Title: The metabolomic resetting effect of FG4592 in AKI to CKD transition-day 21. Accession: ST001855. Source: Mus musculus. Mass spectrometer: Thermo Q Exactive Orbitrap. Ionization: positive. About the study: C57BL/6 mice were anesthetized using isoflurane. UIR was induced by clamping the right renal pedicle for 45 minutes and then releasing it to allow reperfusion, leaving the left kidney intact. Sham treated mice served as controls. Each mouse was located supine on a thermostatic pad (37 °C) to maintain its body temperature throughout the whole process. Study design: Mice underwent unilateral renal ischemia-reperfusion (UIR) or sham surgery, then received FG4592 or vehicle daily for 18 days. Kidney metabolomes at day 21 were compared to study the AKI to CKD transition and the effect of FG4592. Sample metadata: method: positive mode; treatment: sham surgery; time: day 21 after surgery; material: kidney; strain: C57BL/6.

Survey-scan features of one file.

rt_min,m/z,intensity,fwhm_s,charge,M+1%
3.30,159.0,2.2e6,32,-,-
3.30,171.1,1.9e6,6,1,12
3.30,224.1,1.0e6,7,-,-
3.30,129.1,7.5e5,15,1,13
3.30,120.1,7.4e5,16,-,-
3.30,114.1,7.3e5,23,-,-
3.30,138.1,6.4e5,29,-,-
3.30,160.1,6.3e5,15,-,-
3.30,119.1,4.9e5,21,-,-
3.30,140.1,4.2e5,6,-,-
3.30,119.0,3.6e5,6,-,-
3.30,187.1,3.3e5,7,-,-
3.30,222.1,2.9e5,32,-,-
3.30,115.1,2.5e5,9,-,-
3.30,162.1,2.3e5,29,-,-
3.30,141.1,2.1e5,36,-,-
3.33,127.0,2.7e6,10,-,-
3.33,160.0,1.0e6,7,-,-
3.33,151.1,5.1e5,10,-,-
3.33,99.1,4.0e5,12,-,-
3.33,169.1,3.8e5,12,-,-
3.33,140.0,3.1e5,17,-,-
3.33,121.1,3.1e5,13,-,-
3.33,99.0,3.1e5,19,-,-
3.33,154.1,3.0e5,51,-,-
3.33,140.0,2.1e5,17,-,-
3.35,182.1,1.6e6,10,1,5
3.35,160.1,5.1e5,6,-,-
3.38,183.0,1.1e6,12,-,-
3.38,144.1,1.1e6,6,1,15
3.38,237.2,4.7e5,13,-,-
3.38,125.1,2.8e5,23,-,-
3.40,123.1,3.3e6,10,-,-
3.40,160.0,9.2e5,6,-,-
3.40,140.1,4.0e5,9,-,-
3.40,131.1,3.8e5,21,-,-
3.40,206.1,3.4e5,13,-,-
3.40,326.1,2.3e5,17,-,-
3.40,179.1,2.2e5,20,-,-
3.43,128.1,1.5e6,10,-,-
3.43,166.1,6.4e5,4,-,-
3.43,345.0,2.3e5,10,-,-
3.45,171.1,2.1e6,10,1,10
3.45,245.1,1.5e6,7,-,-
3.45,151.1,3.7e5,6,-,-
3.45,344.0,2.7e5,7,-,-
3.48,145.0,2.7e6,19,-,-
3.48,199.2,1.2e6,26,-,-
3.48,126.1,9.7e5,12,1,17
3.48,120.1,7.1e5,9,1,12
3.48,140.1,3.6e5,9,-,-
3.48,98.1,3.2e5,22,-,-
3.50,160.0,9.8e5,6,1,12
3.50,129.1,7.8e5,16,-,-
3.50,187.1,3.4e5,28,-,-
3.50,131.1,2.6e5,19,-,-
3.52,327.0,8.5e5,9,-,-
3.52,248.1,2.1e5,13,-,-
3.55,153.0,8.6e5,10,-,-
3.55,166.1,6.3e5,9,-,-
3.55,140.1,4.1e5,7,-,-
3.55,99.1,4.1e5,6,-,-
3.57,113.0,2.2e6,138,-,-
3.57,102.1,1.8e6,10,-,-
3.57,102.1,1.5e6,16,-,-
3.57,160.0,9.1e5,12,1,13
3.57,129.1,7.5e5,6,-,-
3.57,114.1,7.0e5,42,-,-
3.57,147.1,2.6e5,17,-,-
3.57,211.1,2.5e5,21,-,-
3.57,185.1,2.5e5,22,-,-
3.57,135.1,2.5e5,10,-,-
3.60,123.1,3.1e6,13,1,5
3.60,205.1,2.6e6,7,-,-
3.60,171.1,2.1e6,7,-,-
3.60,183.0,1.1e6,9,-,-
3.60,114.1,6.5e5,19,-,-
3.60,221.1,5.9e5,16,-,-
3.60,478.1,5.4e5,23,1,19
3.60,158.1,5.4e5,16,-,-
3.60,153.1,3.4e5,7,-,-
3.60,98.1,3.1e5,20,-,-
3.60,204.1,2.1e5,28,-,-
3.62,130.1,8.5e5,4,-,-
3.62,154.1,4.3e5,6,-,-
3.62,169.1,4.3e5,28,-,-
3.62,213.1,3.9e5,13,-,-
3.62,249.1,3.8e5,41,-,-
3.62,99.0,3.1e5,16,-,-
3.62,99.5,2.5e5,28,-,-
3.62,282.0,2.3e5,6,-,-
3.62,179.1,2.1e5,25,-,-
3.65,147.0,2.9e6,7,1,7
3.65,119.0,1.8e6,7,-,-
3.65,128.1,1.6e6,6,-,-
3.65,166.1,1.3e6,7,1,19
3.65,344.1,6.9e5,17,-,-
3.65,121.1,5.5e5,17,-,-
3.65,99.1,5.0e5,6,-,-
3.65,460.2,4.5e5,7,-,-
